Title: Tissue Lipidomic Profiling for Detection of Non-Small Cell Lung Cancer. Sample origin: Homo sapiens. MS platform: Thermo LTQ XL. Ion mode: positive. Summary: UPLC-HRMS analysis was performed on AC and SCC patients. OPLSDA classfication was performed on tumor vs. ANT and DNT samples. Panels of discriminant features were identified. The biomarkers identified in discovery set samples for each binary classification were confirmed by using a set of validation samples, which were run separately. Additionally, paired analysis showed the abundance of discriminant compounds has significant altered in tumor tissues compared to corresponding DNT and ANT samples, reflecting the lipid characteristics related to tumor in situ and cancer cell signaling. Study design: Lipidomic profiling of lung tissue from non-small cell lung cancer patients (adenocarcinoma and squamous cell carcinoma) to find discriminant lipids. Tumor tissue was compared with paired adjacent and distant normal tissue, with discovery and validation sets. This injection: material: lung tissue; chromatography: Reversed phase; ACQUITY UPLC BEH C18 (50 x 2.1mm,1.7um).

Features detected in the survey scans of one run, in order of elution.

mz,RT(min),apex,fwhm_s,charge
608.4727,12.15,1.0e6,20,-
330.3366,12.15,5.4e5,46,-
777.5610,12.15,4.9e5,8,-
782.6030,12.17,6.8e6,30,1
586.5404,12.17,3.2e6,25,1
593.5020,12.17,1.6e6,20,-
668.6547,12.17,8.3e5,27,-
658.6132,12.17,7.6e5,27,-
146.9803,12.17,7.4e5,129,-
971.7208,12.17,5.7e5,22,-
640.5633,12.17,4.5e5,16,-
705.5883,12.17,4.5e5,15,-
552.5066,12.19,9.4e5,33,-
794.6481,12.19,8.1e5,39,-
430.3762,12.19,7.0e5,46,-
692.5229,12.19,4.8e5,35,-
627.5343,12.21,3.8e6,35,1
665.5812,12.21,3.0e6,29,-
818.6720,12.21,1.4e6,19,1
823.6402,12.21,9.6e5,13,-
336.3259,12.21,8.4e5,60,-
799.6042,12.21,7.1e5,41,-
269.2263,12.21,6.5e5,18,-
589.5747,12.21,6.1e5,12,-
988.7283,12.23,8.6e5,47,-
662.5131,12.23,7.1e5,26,-
244.1907,12.23,6.3e5,27,-
762.5279,12.23,6.2e5,57,-
595.5294,12.23,5.1e5,26,-
1187.0207,12.25,1.2e6,28,-
578.5222,12.25,1.1e6,36,-
132.1019,12.25,7.0e5,77,-
598.5767,12.25,6.2e5,43,-
619.5849,12.25,6.0e5,20,-
103.1122,12.27,4.7e6,36,-
361.2733,12.27,2.4e6,23,-
287.2366,12.27,1.5e6,22,-
428.3369,12.27,6.8e5,69,-
343.2956,12.27,6.2e5,54,-
970.7174,12.27,6.1e5,57,-
